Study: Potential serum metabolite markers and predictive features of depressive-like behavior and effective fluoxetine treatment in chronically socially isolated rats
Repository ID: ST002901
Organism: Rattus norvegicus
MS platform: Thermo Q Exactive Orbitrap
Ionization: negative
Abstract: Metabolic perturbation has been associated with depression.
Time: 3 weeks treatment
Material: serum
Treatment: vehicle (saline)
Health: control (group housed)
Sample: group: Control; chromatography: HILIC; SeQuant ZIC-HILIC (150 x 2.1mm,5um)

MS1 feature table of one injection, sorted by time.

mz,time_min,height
339.1996,3.49,6.0e4
184.0623,3.49,5.4e4
173.0827,3.49,5.4e4
183.0055,3.49,5.2e4
199.0733,3.54,5.6e5
92.0352,3.54,5.0e5
96.9611,3.54,4.8e5
75.0090,3.54,4.5e5
71.0139,3.54,4.4e5
325.0927,3.54,4.3e5
361.0535,3.54,3.8e5
133.0155,3.54,3.7e5
116.9300,3.54,3.4e5
79.9566,3.54,3.4e5
99.0097,3.54,3.2e5
230.9973,3.54,3.0e5
119.0407,3.54,3.0e5
93.0342,3.54,2.9e5
146.0469,3.54,2.8e5
131.0361,3.54,2.8e5
119.0317,3.54,2.7e5
100.9346,3.54,2.7e5
284.9685,3.54,2.6e5
201.0233,3.54,2.4e5
255.9924,3.54,2.4e5
205.0360,3.54,2.4e5
160.0625,3.54,2.4e5
101.0254,3.54,2.2e5
593.3695,3.54,2.1e5
178.0518,3.54,1.8e5
512.2688,3.54,1.7e5
265.1477,3.54,1.7e5
453.1763,3.54,1.6e5
341.1240,3.54,1.6e5
177.0777,3.54,1.6e5
163.0623,3.54,1.6e5
297.0047,3.54,1.5e5
325.1843,3.54,1.4e5
203.0570,3.54,1.4e5
307.1397,3.54,1.4e5
179.0358,3.54,1.3e5
293.1768,3.54,1.3e5
425.1821,3.54,1.3e5
361.1504,3.54,1.2e5
135.0305,3.54,1.1e5
885.5513,3.54,1.0e5
347.1711,3.54,1.0e5
688.9373,3.54,1.0e5
205.0724,3.54,9.9e4
287.1249,3.54,9.7e4
130.0521,3.54,9.5e4
158.0833,3.54,9.4e4
258.0614,3.54,9.1e4
174.0781,3.54,9.1e4
580.3932,3.54,8.9e4
140.9874,3.54,7.7e4
177.0414,3.54,7.6e4
180.8795,3.54,6.9e4
62.9853,3.54,5.6e4
157.0123,3.54,5.3e4
159.0309,3.54,4.0e4
162.0570,3.60,5.3e5
100.0050,3.60,5.1e5
122.9771,3.60,4.4e5
218.9968,3.60,3.5e5
217.0670,3.60,3.2e5
89.0475,3.60,2.1e5
171.9837,3.60,1.9e5
181.0727,3.60,1.7e5
144.9245,3.60,1.4e5
195.0670,3.60,1.4e5
323.0883,3.60,1.1e5
79.9577,3.60,1.0e5
63.9925,3.60,9.9e4
130.9311,3.60,9.7e4
151.0410,3.60,6.1e4
166.0156,3.60,5.7e4
427.1970,3.60,4.1e4
91.0043,3.65,5.4e5
287.0578,3.65,5.0e5
86.0002,3.65,4.8e5
134.8959,3.65,4.6e5
178.8813,3.65,1.6e5
96.0100,3.65,1.5e5
115.0221,3.65,1.2e5
136.8928,3.65,9.9e4
317.0683,3.71,5.7e4
252.0363,3.71,2.7e4
160.9924,3.76,7.6e4
301.9586,3.76,5.8e4
135.0312,3.76,3.4e4
259.9868,3.76,2.8e4
138.0320,3.76,2.3e4
349.1504,3.76,1.8e4
185.0230,3.82,4.9e5
103.0411,3.82,3.9e5
239.0776,3.82,2.3e5
116.0367,3.82,1.5e5
257.0782,3.82,1.2e5
74.0249,3.82,1.0e5
